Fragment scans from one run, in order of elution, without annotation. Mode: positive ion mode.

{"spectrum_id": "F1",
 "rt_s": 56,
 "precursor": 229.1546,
 "productMz": [84.0428, 86.0948, 87.1018, 96.0634, 98.9746, 115.0410, 116.0705, 123.0820, 162.9038, 163.9369, 185.1636, 186.9639, 187.0325, 204.9706, 205.0185, 205.9737, 207.0252, 208.9403, 216.0764, 229.1517],
 "h": [89, 1000, 146, 77, 94, 89, 675, 94, 110, 106, 94, 98, 49, 183, 106, 73, 118, 77, 81, 533]}

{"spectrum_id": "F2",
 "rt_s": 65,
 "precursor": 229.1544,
 "productMz": [86.0956, 87.0982, 116.0721, 130.0836, 149.0593, 166.0825, 184.0732, 187.0565, 188.9759, 193.0622, 193.1150, 201.0050, 202.0154, 206.1370, 210.0337, 229.1571],
 "h": [637, 126, 567, 65, 62, 51, 56, 83, 59, 116, 46, 62, 54, 48, 51, 1000]}

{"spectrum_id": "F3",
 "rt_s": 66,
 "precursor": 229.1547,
 "productMz": [86.0959, 97.0580, 116.0679, 132.0999, 149.0600, 159.0172, 165.1109, 175.0331, 181.9532, 183.1611, 184.0794, 186.9583, 209.1182, 212.1193, 219.0187, 222.9710, 227.0901, 229.1522],
 "h": [454, 66, 359, 68, 63, 29, 51, 87, 63, 66, 53, 63, 63, 46, 41, 90, 49, 1000]}

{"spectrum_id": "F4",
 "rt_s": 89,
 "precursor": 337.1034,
 "productMz": [98.0959, 171.0426, 181.0887, 184.0293, 185.0241, 185.0423, 195.1006, 214.9918, 235.9805, 255.1071, 255.9762, 280.1586, 294.1379, 316.9498, 331.2070, 335.1817, 337.1046],
 "h": [97, 85, 89, 70, 70, 78, 128, 124, 70, 132, 85, 93, 85, 43, 47, 140, 1000]}

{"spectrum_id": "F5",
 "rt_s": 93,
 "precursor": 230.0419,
 "productMz": [86.0944, 178.1093, 181.0310, 188.0701, 189.9787, 212.0316, 215.0973, 217.0606, 221.0260, 223.0046, 230.0393],
 "h": [106, 87, 80, 77, 77, 64, 42, 70, 58, 93, 1000]}

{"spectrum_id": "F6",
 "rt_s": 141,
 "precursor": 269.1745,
 "productMz": [81.0719, 86.0945, 95.0475, 117.0495, 140.9977, 159.0804, 180.1062, 185.0881, 187.1398, 191.1362, 193.1226, 205.1520, 209.1502, 212.0300, 218.0808, 227.0463, 233.1570, 234.1562, 251.1585, 252.1723, 266.7926, 269.1744],
 "h": [172, 72, 70, 67, 65, 109, 79, 72, 91, 65, 109, 88, 91, 65, 67, 93, 260, 97, 162, 77, 100, 1000]}

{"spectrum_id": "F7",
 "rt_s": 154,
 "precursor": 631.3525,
 "productMz": [86.0941, 89.0581, 99.0402, 111.0436, 119.0898, 133.0844, 155.0633, 173.0818, 174.0927, 175.0961, 177.1110, 199.0975, 201.1231, 232.0506, 235.0863, 237.1145, 244.1506, 245.0378, 245.1336, 316.1072, 628.3268, 631.3586],
 "h": [229, 384, 326, 283, 147, 1000, 430, 225, 136, 136, 457, 225, 140, 143, 140, 167, 143, 140, 136, 143, 147, 500]}

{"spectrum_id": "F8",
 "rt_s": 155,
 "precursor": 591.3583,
 "productMz": [84.0434, 89.0605, 120.0726, 132.1033, 133.0846, 169.1287, 175.1237, 177.1118, 204.1015, 221.1480, 229.1489, 241.0759, 247.0672, 276.1423, 309.1583, 311.1506, 323.1057, 363.1105, 401.0505, 414.2388, 538.7530, 589.3281],
 "h": [155, 1000, 146, 177, 473, 146, 127, 414, 132, 146, 136, 155, 150, 155, 132, 155, 159, 136, 141, 127, 136, 177]}

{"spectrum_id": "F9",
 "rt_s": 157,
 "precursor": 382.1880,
 "productMz": [87.0501, 88.0421, 89.0596, 100.0515, 104.0495, 120.0821, 133.0866, 135.1008, 200.0796, 208.0959, 236.0234, 240.1146, 249.1288, 252.1317, 287.1757, 304.1441, 306.1851, 358.1818, 379.6801, 380.1732, 380.2000, 382.1885],
 "h": [27, 29, 55, 24, 23, 25, 25, 29, 29, 23, 23, 26, 28, 27, 29, 65, 23, 26, 69, 23, 26, 1000]}

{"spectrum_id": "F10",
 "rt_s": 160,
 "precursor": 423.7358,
 "productMz": [89.0580, 99.0445, 100.0531, 111.0453, 130.0740, 132.0900, 133.0858, 155.1033, 166.0886, 180.1017, 189.0395, 192.1277, 195.1067, 196.1025, 207.0499, 208.0928, 212.1097, 225.0644, 303.1677, 328.1647, 361.1088, 401.6868],
 "h": [1000, 125, 142, 232, 138, 128, 457, 177, 221, 401, 114, 125, 145, 118, 214, 183, 118, 131, 336, 149, 125, 118]}

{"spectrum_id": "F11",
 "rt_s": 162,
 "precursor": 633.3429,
 "productMz": [87.0418, 89.0600, 133.0850, 177.1130, 207.0550, 233.0675, 239.1543, 251.0796, 261.1309, 269.1253, 305.1339, 305.1587, 343.1663, 344.1738, 349.1737, 393.2092, 437.2342, 630.3354, 630.8344, 631.3437, 631.8395, 633.3409],
 "h": [44, 202, 156, 73, 44, 39, 32, 71, 38, 32, 34, 48, 119, 42, 39, 59, 59, 312, 215, 81, 66, 1000]}

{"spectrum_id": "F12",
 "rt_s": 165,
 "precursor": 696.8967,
 "productMz": [87.0427, 89.0591, 113.0627, 131.0688, 133.0848, 134.0914, 175.0946, 177.1106, 199.0934, 207.0526, 217.1048, 251.0805, 277.0944, 283.1729, 321.1234, 349.1830, 371.2300, 393.2094, 419.2238, 437.2325, 569.3051, 674.8644],
 "h": [354, 1000, 112, 148, 922, 134, 105, 558, 108, 205, 108, 134, 144, 175, 106, 170, 95, 129, 93, 111, 115, 95]}

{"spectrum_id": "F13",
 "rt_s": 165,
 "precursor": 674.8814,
 "productMz": [87.0420, 89.0589, 90.0644, 95.0463, 131.0672, 133.0848, 175.0981, 177.1135, 206.0893, 239.1510, 261.1304, 279.1393, 283.1761, 287.1509, 305.1550, 331.1690, 385.1976, 393.2079, 415.2478, 463.2366, 481.2625, 525.2959],
 "h": [191, 699, 102, 129, 118, 1000, 143, 460, 146, 104, 119, 121, 121, 154, 133, 127, 100, 110, 200, 133, 233, 177]}

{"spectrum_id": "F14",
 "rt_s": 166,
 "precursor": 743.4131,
 "productMz": [87.0427, 89.0598, 133.0857, 134.0919, 177.1119, 217.1062, 221.1393, 287.1490, 305.1570, 327.1971, 331.1707, 349.1823, 393.2083, 481.2656, 525.2806, 569.3160, 732.4163, 732.9131, 740.3945, 740.8996, 741.4040, 743.4038],
 "h": [49, 286, 300, 21, 184, 21, 38, 30, 40, 22, 22, 29, 31, 30, 37, 29, 49, 40, 153, 120, 59, 1000]}

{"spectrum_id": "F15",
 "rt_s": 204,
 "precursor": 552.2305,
 "productMz": [107.0800, 130.0884, 154.9315, 269.1016, 272.9984, 284.2459, 323.1551, 337.1743, 343.6782, 357.2794, 395.2271, 396.2253, 413.2395, 414.2421, 431.2500, 432.2441, 449.2621, 511.1988, 529.2090, 530.2233, 547.2274, 548.2316],
 "h": [141, 110, 158, 141, 199, 124, 131, 217, 134, 179, 608, 213, 615, 265, 337, 217, 110, 189, 1000, 237, 429, 179]}

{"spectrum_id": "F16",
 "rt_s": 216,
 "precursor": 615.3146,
 "productMz": [81.0566, 149.0620, 190.0849, 202.0843, 203.0891, 204.0654, 240.1271, 313.1514, 314.1623, 315.1584, 319.2202, 325.1524, 329.1414, 383.2040, 403.0084, 405.1596, 469.0980, 470.7451, 490.2447, 494.2399, 589.1885, 615.3217],
 "h": [95, 102, 182, 400, 116, 98, 113, 436, 138, 109, 102, 418, 91, 142, 116, 109, 124, 105, 153, 171, 98, 1000]}

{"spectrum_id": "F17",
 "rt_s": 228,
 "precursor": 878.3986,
 "productMz": [83.0755, 149.1355, 235.0536, 249.1743, 308.1265, 309.1314, 310.1252, 326.1433, 343.1703, 357.2759, 411.1946, 412.1950, 429.2048, 430.2041, 431.2406, 434.2374, 486.3123, 520.2801, 593.2671, 734.8735, 824.2994, 839.5168],
 "h": [86, 104, 59, 66, 1000, 339, 84, 217, 61, 68, 131, 77, 231, 66, 84, 63, 140, 88, 364, 72, 66, 68]}

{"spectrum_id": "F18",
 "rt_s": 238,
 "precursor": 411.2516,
 "productMz": [91.0452, 105.0724, 107.0793, 111.1126, 119.0812, 140.9665, 145.1035, 184.0087, 256.0265, 321.1132, 363.1467, 395.3213, 409.2045, 411.2560],
 "h": [79, 55, 91, 73, 204, 67, 67, 64, 88, 73, 33, 67, 43, 1000]}

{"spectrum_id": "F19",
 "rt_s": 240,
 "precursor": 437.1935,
 "productMz": [86.0617, 95.0845, 107.0867, 166.0852, 185.0100, 236.0715, 255.1404, 269.1971, 281.1135, 285.0207, 286.1173, 351.1685, 417.2507, 435.3485, 437.1968],
 "h": [82, 77, 120, 82, 73, 69, 120, 137, 112, 107, 69, 69, 60, 103, 1000]}

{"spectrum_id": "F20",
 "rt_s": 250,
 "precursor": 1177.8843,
 "productMz": [135.1167, 161.1322, 175.1460, 195.1365, 201.1630, 215.1783, 221.1527, 243.2105, 247.1690, 261.1821, 275.2005, 321.2561, 339.2683, 340.2696, 357.2784, 358.2820, 359.2838, 375.2878, 767.5792, 785.5930, 786.5961, 787.5959],
 "h": [21, 25, 25, 37, 22, 48, 34, 25, 40, 27, 35, 25, 70, 24, 1000, 237, 31, 73, 26, 297, 142, 36]}

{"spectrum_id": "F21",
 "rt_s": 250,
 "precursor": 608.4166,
 "productMz": [121.1002, 149.1357, 187.1493, 189.1624, 263.2046, 339.2669, 357.2792, 358.2826, 395.2248, 403.2722, 403.7767, 412.2763, 412.7758, 413.2376, 414.2380, 421.2812, 431.2449, 432.2516, 449.2559, 450.2630, 467.2681, 468.2612],
 "h": [70, 86, 66, 64, 86, 92, 1000, 275, 156, 230, 61, 81, 98, 562, 92, 78, 445, 130, 532, 242, 202, 81]}

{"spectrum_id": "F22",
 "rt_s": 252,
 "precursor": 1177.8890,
 "productMz": [147.1176, 161.1321, 175.1487, 195.1376, 215.1801, 221.1537, 229.1945, 243.2117, 247.1694, 261.1853, 275.2009, 321.2578, 339.2686, 357.2799, 358.2827, 359.2863, 375.2910, 767.5841, 785.5950, 786.5987, 787.6039],
 "h": [21, 21, 26, 29, 40, 26, 24, 20, 35, 25, 21, 24, 71, 1000, 242, 30, 71, 27, 295, 149, 32]}

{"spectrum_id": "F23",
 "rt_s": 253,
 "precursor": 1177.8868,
 "productMz": [133.0999, 147.1163, 195.1402, 215.1765, 247.1676, 275.2009, 321.2620, 337.2557, 339.2674, 355.2650, 356.2644, 357.2787, 358.2830, 359.2862, 373.2729, 375.2910, 767.5723, 783.5757, 784.5860, 785.5925, 786.5980, 787.6000],
 "h": [34, 31, 43, 36, 48, 33, 37, 48, 58, 92, 43, 1000, 286, 34, 78, 115, 32, 114, 69, 324, 167, 45]}

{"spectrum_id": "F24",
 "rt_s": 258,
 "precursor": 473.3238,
 "productMz": [100.0650, 145.1059, 147.0823, 147.1179, 155.0237, 184.1791, 222.0731, 274.9926, 278.1433, 285.1454, 307.2011, 309.1251, 321.2660, 322.1381, 330.1199, 342.1584, 350.0953, 375.2225, 463.2067, 471.2243, 471.3173, 473.3251],
 "h": [98, 47, 64, 81, 108, 81, 71, 92, 64, 54, 68, 61, 51, 81, 81, 98, 95, 95, 95, 78, 81, 1000]}

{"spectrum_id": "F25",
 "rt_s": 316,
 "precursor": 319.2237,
 "productMz": [116.9852, 131.0002, 176.0224, 189.9917, 236.9964, 239.0189, 259.2392, 298.9798, 317.0876, 319.2210],
 "h": [100, 105, 131, 118, 74, 100, 144, 48, 105, 1000]}

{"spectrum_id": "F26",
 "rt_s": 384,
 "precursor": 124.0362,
 "productMz": [123.0732, 124.0372, 124.0867],
 "h": [54, 328, 1000]}

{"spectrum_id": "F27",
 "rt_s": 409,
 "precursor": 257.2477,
 "productMz": [89.0577, 95.0846, 98.1059, 103.0737, 113.1232, 115.1116, 118.0360, 131.1034, 139.1119, 145.1254, 157.1221, 159.1370, 163.1448, 173.1539, 195.2081, 205.1764, 215.9874, 219.2093, 229.1169, 239.9760, 243.1467, 257.2497],
 "h": [45, 38, 55, 88, 49, 38, 47, 42, 57, 38, 43, 40, 50, 90, 50, 40, 42, 81, 42, 42, 35, 1000]}

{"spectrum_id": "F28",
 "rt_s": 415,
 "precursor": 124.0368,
 "productMz": [83.0459, 84.9526, 124.0345],
 "h": [380, 197, 1000]}

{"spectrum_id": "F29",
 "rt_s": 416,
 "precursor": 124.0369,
 "productMz": [108.0468, 124.0341],
 "h": [144, 1000]}

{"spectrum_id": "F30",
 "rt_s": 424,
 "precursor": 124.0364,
 "productMz": [122.1875, 124.0376],
 "h": [540, 1000]}

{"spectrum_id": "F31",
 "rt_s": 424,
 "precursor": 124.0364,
 "productMz": [109.0583],
 "h": [1000]}

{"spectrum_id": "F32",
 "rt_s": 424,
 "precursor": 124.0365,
 "productMz": [107.0547, 124.0376],
 "h": [1000, 728]}

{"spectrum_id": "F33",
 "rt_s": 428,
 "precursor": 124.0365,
 "productMz": [107.0582, 115.9723, 124.0362],
 "h": [255, 179, 1000]}

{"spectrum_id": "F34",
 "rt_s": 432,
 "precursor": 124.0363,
 "productMz": [82.0639, 124.0356],
 "h": [245, 1000]}

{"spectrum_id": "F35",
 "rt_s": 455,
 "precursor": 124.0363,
 "productMz": [123.0905, 124.0396, 124.0846],
 "h": [247, 266, 1000]}

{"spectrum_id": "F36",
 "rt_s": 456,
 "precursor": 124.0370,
 "productMz": [78.0331, 83.0582, 107.0697, 124.0369],
 "h": [104, 147, 172, 1000]}

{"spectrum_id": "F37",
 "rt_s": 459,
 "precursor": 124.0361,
 "productMz": [123.0792, 123.8411, 124.0356, 124.0866],
 "h": [132, 70, 573, 1000]}

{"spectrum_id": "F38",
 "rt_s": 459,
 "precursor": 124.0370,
 "productMz": [94.0280, 98.0078, 113.0571, 124.0339],
 "h": [222, 267, 178, 1000]}

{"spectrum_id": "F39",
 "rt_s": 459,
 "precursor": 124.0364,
 "productMz": [80.0475, 83.0591, 84.0544],
 "h": [1000, 1000, 958]}

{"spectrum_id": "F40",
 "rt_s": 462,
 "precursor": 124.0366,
 "productMz": [110.0462, 124.0396],
 "h": [155, 1000]}

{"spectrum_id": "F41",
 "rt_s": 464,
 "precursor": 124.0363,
 "productMz": [83.0609, 115.9627, 121.0074, 124.0351],
 "h": [587, 317, 381, 1000]}

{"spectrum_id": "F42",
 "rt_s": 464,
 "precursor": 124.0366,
 "productMz": [88.0051, 124.0344],
 "h": [406, 1000]}

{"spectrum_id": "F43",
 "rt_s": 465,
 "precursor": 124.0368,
 "productMz": [107.0583, 108.0583, 124.0380],
 "h": [154, 260, 1000]}

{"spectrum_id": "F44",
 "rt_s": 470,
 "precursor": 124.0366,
 "productMz": [97.0091, 124.0371],
 "h": [174, 1000]}

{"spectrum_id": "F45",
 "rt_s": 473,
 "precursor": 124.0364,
 "productMz": [123.0905, 124.0371, 124.0873],
 "h": [174, 203, 1000]}

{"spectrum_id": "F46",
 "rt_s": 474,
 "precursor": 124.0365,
 "productMz": [83.0609, 124.0368],
 "h": [650, 1000]}

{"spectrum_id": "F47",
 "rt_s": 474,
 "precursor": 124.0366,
 "productMz": [74.9369, 124.0354],
 "h": [195, 1000]}

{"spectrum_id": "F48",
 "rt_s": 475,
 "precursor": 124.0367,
 "productMz": [123.0536, 123.0896, 123.1078, 123.9620, 124.0379, 124.0863],
 "h": [55, 106, 48, 62, 228, 1000]}

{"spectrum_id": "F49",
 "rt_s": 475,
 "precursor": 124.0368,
 "productMz": [107.0614, 124.0359],
 "h": [261, 1000]}

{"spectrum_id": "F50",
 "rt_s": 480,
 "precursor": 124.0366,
 "productMz": [75.9404, 124.0389],
 "h": [168, 1000]}

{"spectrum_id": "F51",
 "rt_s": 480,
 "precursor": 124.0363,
 "productMz": [84.0552, 124.0356],
 "h": [75, 1000]}

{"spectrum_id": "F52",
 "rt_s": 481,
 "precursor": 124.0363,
 "productMz": [83.0597, 124.0347],
 "h": [512, 1000]}

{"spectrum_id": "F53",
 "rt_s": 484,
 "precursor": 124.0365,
 "productMz": [105.0694, 124.0388],
 "h": [628, 1000]}

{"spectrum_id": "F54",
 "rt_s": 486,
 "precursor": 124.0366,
 "productMz": [83.0580, 107.0593, 124.0361],
 "h": [320, 240, 1000]}

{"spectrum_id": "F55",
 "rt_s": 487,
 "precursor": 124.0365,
 "productMz": [110.0610, 124.0357],
 "h": [422, 1000]}

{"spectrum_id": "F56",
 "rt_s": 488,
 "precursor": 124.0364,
 "productMz": [96.0529, 122.0807, 124.0359],
 "h": [366, 380, 1000]}

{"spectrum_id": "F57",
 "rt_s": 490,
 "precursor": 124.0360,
 "productMz": [83.0572, 124.0356],
 "h": [254, 1000]}

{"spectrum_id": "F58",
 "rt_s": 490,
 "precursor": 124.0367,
 "productMz": [82.0624, 83.0606, 107.0587, 124.0349],
 "h": [234, 367, 164, 1000]}

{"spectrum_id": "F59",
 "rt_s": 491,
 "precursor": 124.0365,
 "productMz": [81.0476, 83.0592, 124.0372],
 "h": [157, 165, 1000]}

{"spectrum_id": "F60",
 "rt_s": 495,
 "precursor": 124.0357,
 "productMz": [80.0488, 82.0681, 124.0348],
 "h": [232, 192, 1000]}

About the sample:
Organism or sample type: Homo sapiens
MS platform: maXis
Study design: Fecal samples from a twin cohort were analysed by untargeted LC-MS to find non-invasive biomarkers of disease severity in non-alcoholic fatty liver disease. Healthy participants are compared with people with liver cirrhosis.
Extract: methanol-water (1:1)
Clinical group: liver cirrhosis
Method: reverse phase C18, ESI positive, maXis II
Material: feces
Study: twin study
